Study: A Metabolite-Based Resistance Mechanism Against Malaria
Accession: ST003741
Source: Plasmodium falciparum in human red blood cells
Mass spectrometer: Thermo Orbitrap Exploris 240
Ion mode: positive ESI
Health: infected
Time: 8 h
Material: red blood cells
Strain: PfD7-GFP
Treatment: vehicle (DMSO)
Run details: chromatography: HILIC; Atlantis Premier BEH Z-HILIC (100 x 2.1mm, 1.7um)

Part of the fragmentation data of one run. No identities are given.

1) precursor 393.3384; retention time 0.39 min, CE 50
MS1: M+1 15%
68.9443 14
250.1595 16
251.1676 25
253.2610 15
322.2508 100

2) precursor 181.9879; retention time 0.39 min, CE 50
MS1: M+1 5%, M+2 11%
50.0848 99
60.2072 91
107.7605 81
111.7344 85
145.0140 86
152.2401 100
172.5561 92

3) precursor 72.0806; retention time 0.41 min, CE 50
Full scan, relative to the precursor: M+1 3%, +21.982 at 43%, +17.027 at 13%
53.2807 15
72.0806 100

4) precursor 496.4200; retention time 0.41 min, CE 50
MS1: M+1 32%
109.0557 93
124.9967 99
165.8292 88
222.2079 100
457.4014 97

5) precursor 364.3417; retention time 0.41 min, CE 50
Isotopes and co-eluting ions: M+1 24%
83.9502 91
85.0368 84
148.8298 100
255.8365 95
323.3681 96

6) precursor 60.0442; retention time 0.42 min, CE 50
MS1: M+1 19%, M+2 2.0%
42.0338 1
43.0178 37
60.0443 100

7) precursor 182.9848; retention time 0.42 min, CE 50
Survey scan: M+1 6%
70.9343 42
76.0175 41
105.0316 43
113.9637 100

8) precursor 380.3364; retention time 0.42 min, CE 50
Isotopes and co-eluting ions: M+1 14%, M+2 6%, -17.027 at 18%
68.9168 88
78.0401 91
89.0602 100
125.1427 88
247.2659 97
312.7564 83
344.9173 89

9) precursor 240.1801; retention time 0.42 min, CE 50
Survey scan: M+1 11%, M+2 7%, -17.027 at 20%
73.9358 78
95.5835 80
131.0266 100
194.4940 73

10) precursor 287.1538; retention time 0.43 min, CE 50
97.0047 45
99.0802 26
111.0205 23
177.0680 100
180.0815 99
211.0508 20

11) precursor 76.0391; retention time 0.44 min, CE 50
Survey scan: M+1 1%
51.3650 39
63.5089 32
64.8520 34
76.0393 100

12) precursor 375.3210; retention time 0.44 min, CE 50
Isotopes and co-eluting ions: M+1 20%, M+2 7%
51.4055 100
52.8074 100
74.1661 89
75.8840 84
98.6443 90
111.1710 85
120.5373 95
167.4822 84
214.4172 85
265.9338 96
314.5048 89
361.9542 97

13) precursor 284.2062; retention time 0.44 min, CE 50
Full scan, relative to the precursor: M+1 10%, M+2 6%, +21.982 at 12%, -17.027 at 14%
50.0662 100
54.0754 88
57.0835 80
78.9117 91
101.0949 98
127.8800 95
130.1017 82
148.8670 78
164.8447 89
178.2022 85
178.8163 90
222.7718 93
245.9015 78
267.8479 98

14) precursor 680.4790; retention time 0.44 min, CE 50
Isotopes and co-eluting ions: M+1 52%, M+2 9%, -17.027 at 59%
91.3380 90
94.4622 96
125.6491 100
144.1734 92
209.2113 91
238.6199 87

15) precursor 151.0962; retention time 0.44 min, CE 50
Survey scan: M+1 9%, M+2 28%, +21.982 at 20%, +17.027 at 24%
43.0666 68
45.0334 100
55.9451 59
93.8748 66
131.0222 71

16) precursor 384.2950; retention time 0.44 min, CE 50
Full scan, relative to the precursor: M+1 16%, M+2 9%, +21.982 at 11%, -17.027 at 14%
102.0490 81
286.6662 100

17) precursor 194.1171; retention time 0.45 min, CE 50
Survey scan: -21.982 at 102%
58.0654 28
135.0440 100
176.8857 15
194.1178 57

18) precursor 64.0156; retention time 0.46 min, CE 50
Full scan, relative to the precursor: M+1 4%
59.3587 100

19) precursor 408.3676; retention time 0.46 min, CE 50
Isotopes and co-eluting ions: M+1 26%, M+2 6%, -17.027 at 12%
51.0052 98
51.4503 96
80.8951 87
91.4384 96
156.6238 94
173.7350 100

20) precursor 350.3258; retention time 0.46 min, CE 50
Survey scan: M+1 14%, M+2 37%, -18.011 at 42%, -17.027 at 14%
63.8871 92
65.4949 97
67.2416 89
71.4093 80
72.4345 90
113.7808 99
194.3191 86
299.0770 100

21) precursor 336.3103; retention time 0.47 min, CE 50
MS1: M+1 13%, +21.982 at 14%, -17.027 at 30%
94.8646 99
112.9825 88
203.9813 100
334.3197 78

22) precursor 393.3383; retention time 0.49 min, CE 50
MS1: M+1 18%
94.9007 13
114.9643 15
210.0285 16
322.2527 100

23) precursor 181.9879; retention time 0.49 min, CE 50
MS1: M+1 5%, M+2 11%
88.9588 51
92.7476 53
96.9719 100
108.2555 55
139.0463 51

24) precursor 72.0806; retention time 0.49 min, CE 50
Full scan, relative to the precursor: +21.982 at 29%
44.0495 46
72.0810 100

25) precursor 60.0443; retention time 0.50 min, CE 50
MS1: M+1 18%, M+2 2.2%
42.0338 1
43.0178 32
60.0443 100

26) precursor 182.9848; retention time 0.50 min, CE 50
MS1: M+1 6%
49.1437 70
50.3157 61
67.3974 64
98.9840 69
99.3339 64
113.9636 100
165.6449 51

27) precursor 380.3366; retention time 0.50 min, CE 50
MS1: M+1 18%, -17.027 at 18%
52.5946 85
60.3512 75
62.3417 99
68.5912 96
114.8329 76
138.7193 100
146.0682 80
150.3050 91
220.7848 76

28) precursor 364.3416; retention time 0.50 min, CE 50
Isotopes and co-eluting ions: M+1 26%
51.3076 100
63.2183 98
146.0872 98
183.0987 97

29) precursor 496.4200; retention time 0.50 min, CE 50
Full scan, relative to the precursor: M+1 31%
64.7024 66
89.0602 100
95.2691 69
106.5678 60
147.8974 60
170.5004 61

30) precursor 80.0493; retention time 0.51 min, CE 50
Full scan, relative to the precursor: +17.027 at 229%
80.0493 100

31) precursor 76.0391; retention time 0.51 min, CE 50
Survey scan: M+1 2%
47.0014 31
76.0396 100

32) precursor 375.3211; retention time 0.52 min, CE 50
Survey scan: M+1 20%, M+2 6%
60.7689 97
60.9512 100
122.2063 86
151.6429 83
243.1162 89
270.0910 87

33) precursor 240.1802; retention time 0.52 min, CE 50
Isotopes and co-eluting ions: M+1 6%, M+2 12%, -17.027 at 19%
74.1458 86
94.3864 90
164.7263 100

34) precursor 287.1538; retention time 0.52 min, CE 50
53.0097 20
69.8813 20
97.0051 35
177.0679 83
180.0812 100

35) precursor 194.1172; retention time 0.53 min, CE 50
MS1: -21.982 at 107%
58.0653 19
91.0980 18
135.0436 100
171.8128 16
194.1177 62

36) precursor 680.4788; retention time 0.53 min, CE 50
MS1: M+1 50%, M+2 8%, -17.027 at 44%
116.1150 72
395.4565 69
605.5184 87
618.1318 100

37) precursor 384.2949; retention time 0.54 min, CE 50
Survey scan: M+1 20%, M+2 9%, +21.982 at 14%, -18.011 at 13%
50.2009 79
59.0490 100
71.4788 67
99.6574 70
138.9520 67
186.6316 70
226.8249 70

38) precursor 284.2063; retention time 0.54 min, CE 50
78.3769 100
92.6140 82
100.3430 94
129.6540 89

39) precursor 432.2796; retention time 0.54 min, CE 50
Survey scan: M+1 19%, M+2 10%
58.0437 100
76.6411 78
92.3173 89
97.6145 81
174.2460 86
180.5415 84

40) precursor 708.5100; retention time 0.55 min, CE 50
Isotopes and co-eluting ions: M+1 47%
93.1016 15
97.9209 13
132.1745 12
150.8852 14
233.0351 14
305.9093 15
327.0779 70
383.1406 58
439.2001 59
495.2642 96
551.3278 100
607.3925 39

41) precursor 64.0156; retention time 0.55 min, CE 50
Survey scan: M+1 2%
41.2257 100
46.4375 85

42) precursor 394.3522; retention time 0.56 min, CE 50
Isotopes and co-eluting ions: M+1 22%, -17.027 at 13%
76.1289 43
79.3951 47
111.9241 52
323.2556 100

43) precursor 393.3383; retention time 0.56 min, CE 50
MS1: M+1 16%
52.0136 11
174.8781 11
250.1620 19
251.1692 14
322.2520 100

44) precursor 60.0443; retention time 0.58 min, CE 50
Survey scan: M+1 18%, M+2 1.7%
42.0338 1
43.0178 36
60.0443 100

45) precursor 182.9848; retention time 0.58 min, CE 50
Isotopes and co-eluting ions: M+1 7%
53.0474 100
61.4713 99
70.6892 92
98.9864 96
122.9051 97

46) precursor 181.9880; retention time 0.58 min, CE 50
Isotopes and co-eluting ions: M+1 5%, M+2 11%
43.8744 75
50.7941 68
53.6828 75
55.9453 100
92.0158 78
105.8859 79
134.5753 79

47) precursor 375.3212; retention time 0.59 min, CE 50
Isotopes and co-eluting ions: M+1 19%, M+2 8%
80.2734 87
80.5240 100
106.2019 81
276.8200 82
298.3990 83

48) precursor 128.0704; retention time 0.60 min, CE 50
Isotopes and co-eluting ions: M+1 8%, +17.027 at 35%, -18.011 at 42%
41.3681 42
46.7786 46
69.7470 44
76.9382 43
82.0649 100
105.3823 50
128.0706 98

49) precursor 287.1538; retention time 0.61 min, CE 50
97.0052 46
177.0669 100
180.0808 88
181.0894 21
192.1435 25

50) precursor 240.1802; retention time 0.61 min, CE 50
52.6558 99
62.9949 100
67.8277 74
68.3747 84
70.7613 80
147.3505 79

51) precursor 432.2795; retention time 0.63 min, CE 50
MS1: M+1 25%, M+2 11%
89.0593 94
152.9149 100
178.2687 89
190.7172 75
228.4324 77
342.9897 79

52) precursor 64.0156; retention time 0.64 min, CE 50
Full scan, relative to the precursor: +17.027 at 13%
40.1951 87
50.8934 100

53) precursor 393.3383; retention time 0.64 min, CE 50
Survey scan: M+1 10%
68.9394 64
89.0597 57
178.9969 63
206.9701 57
291.2472 71
323.2563 100

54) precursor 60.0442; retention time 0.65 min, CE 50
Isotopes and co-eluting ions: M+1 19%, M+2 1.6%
42.0338 1
43.0178 33
60.0443 100

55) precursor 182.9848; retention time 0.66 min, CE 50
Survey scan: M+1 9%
55.0501 63
63.8689 70
64.5503 100
82.2085 67
85.4499 77
90.4437 91
111.7600 64
169.3349 77

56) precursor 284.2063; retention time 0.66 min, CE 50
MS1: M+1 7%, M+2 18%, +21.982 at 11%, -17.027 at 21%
53.8023 91
71.5931 94
82.4065 85
113.8527 91
143.4094 81
147.3686 100
192.3063 82

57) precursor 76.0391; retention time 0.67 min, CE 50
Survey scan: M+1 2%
63.0228 37
76.0394 100

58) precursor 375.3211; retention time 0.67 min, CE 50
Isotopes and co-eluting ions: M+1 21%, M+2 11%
67.6056 77
149.2005 81
171.0940 100
313.7270 95

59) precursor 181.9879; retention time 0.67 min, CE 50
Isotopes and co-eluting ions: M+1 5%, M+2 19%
41.9346 89
50.6804 98
85.4311 100
132.2307 99

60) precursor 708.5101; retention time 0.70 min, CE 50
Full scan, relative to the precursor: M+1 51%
91.0543 5
147.1172 6
233.0370 4
251.0468 15
327.0778 83
327.1280 3
383.1402 59
383.2031 3
439.2032 58
495.1732 5
495.2656 100
551.3279 85
607.3914 39
663.4511 6

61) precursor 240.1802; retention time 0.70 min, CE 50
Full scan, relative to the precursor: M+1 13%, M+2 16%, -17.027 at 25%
101.8953 100
110.9992 87
123.9421 96
227.8661 90

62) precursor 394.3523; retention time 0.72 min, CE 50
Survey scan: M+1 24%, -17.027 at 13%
80.9215 81
255.8088 100
323.2592 92

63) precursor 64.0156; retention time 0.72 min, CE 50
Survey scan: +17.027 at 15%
41.6524 94
42.5720 77
43.8229 100
45.1071 77
46.3080 84
48.4015 94
50.1246 75
52.0042 77
53.0535 86
53.4819 85
56.1082 92
59.9807 81
60.0306 83
60.2674 86

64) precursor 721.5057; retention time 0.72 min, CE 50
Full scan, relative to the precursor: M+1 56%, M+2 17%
163.5963 82
180.7041 84
226.9099 90
320.4803 90
586.1311 100
657.4262 96

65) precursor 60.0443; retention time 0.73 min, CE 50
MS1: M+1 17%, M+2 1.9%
42.0337 1
43.0178 32
60.0443 100

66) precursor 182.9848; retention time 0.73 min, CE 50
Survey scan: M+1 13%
46.8643 69
60.1478 93
78.5151 100
79.3685 78
97.4525 77
112.9193 75
113.9635 82

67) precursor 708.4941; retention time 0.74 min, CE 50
89.0599 4
91.0542 5
147.1174 6
233.0370 4
251.0471 16
327.0778 89
383.1405 58
439.2033 65
495.2652 100
551.3281 80
607.3891 36
663.4550 7

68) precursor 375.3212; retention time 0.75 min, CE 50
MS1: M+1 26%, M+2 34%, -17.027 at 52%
58.6414 89
58.6806 78
105.2450 78
111.2246 100
147.1420 70
255.1151 98
292.0548 92

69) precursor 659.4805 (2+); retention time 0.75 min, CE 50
176.2791 88
211.2603 83
544.7671 76
1315.0601 100

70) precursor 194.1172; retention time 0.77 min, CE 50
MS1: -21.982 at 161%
46.9649 19
82.9929 18
107.0496 21
135.0437 100
194.1178 45

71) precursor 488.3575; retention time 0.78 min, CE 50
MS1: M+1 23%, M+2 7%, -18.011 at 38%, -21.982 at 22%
57.0698 86
89.0600 100
196.1401 60
208.1511 50
222.8076 49
223.8879 50

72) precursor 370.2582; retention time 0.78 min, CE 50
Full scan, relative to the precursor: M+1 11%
95.2974 95
233.0182 100

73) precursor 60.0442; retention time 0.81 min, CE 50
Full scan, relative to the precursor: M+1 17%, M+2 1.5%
42.0338 1
43.0178 35
60.0443 100

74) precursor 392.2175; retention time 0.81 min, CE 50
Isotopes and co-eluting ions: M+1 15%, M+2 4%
90.0735 83
157.1064 100
255.1124 88
290.8672 86

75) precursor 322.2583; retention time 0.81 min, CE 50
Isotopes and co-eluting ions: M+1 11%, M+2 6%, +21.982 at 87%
65.8376 91
100.1252 100
109.8746 100
117.3261 91
119.2561 95
133.6499 98
166.1866 95
225.6608 95

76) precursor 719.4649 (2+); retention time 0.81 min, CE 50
227.2006 100
229.4633 24
696.3121 32
871.3797 26
893.3741 25
996.8913 34

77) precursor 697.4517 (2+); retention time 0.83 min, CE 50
209.0543 30
227.2007 100
293.0056 42
385.1121 30
934.5975 38

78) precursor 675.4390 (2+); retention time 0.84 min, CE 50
177.8088 43
190.9164 39
227.2008 100
281.2919 40
289.4820 39
301.9095 40
558.9579 40
605.6832 39
775.3488 39
897.5746 39
939.3585 43
980.5979 39
1079.3400 44
1275.4491 39

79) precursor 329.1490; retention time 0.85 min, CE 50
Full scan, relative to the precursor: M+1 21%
55.0686 44
210.0935 43
227.1186 59
240.0898 65
255.1123 88
329.1533 100

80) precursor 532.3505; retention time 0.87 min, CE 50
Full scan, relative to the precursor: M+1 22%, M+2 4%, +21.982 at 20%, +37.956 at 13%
67.6505 30
84.6644 29
89.0597 100
93.8333 31
95.4915 34
258.1765 30
285.8079 29

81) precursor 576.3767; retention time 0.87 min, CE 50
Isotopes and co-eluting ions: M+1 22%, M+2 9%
77.0998 46
80.0365 54
89.0594 100

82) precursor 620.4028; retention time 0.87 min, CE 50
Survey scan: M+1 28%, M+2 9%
66.9075 60
89.0597 100
120.2056 52

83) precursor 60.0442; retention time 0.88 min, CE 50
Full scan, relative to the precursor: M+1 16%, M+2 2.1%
42.0338 1
43.0178 37
60.0443 100

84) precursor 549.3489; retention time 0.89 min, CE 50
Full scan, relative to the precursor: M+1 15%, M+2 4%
81.5366 36
89.0597 100
269.3378 34
431.1923 30

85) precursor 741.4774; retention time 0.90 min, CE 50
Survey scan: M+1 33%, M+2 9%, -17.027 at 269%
89.0595 100
113.7706 47
227.2011 74
282.1301 58
309.6031 53

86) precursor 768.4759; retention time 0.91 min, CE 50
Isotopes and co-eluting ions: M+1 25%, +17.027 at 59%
88.3934 18
89.0595 100
133.0860 43

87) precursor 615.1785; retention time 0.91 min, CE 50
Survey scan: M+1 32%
467.1069 3
481.1216 8
482.1292 10
483.1377 1
495.1424 3
496.1450 24
497.1529 42
511.1675 3
541.1390 4
555.1602 2
556.0569 1
556.1660 38
597.1682 1
615.1786 100

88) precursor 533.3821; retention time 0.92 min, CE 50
89.0596 100
165.8901 45
230.2040 42

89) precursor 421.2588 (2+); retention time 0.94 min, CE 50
88.6159 13
89.0596 31
95.2942 12
133.0864 21
287.1003 13
341.2662 100
485.8366 15
498.8503 13
685.8334 13
766.4918 16

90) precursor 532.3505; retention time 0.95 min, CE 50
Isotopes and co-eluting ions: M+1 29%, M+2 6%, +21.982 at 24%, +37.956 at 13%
87.0439 59
89.0596 100
161.8323 52
436.2865 52

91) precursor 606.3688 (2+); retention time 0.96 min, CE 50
130.3679 42
133.0860 100
155.7086 38
179.7843 39
280.6244 35
354.2489 38
367.5603 42
1155.3843 40
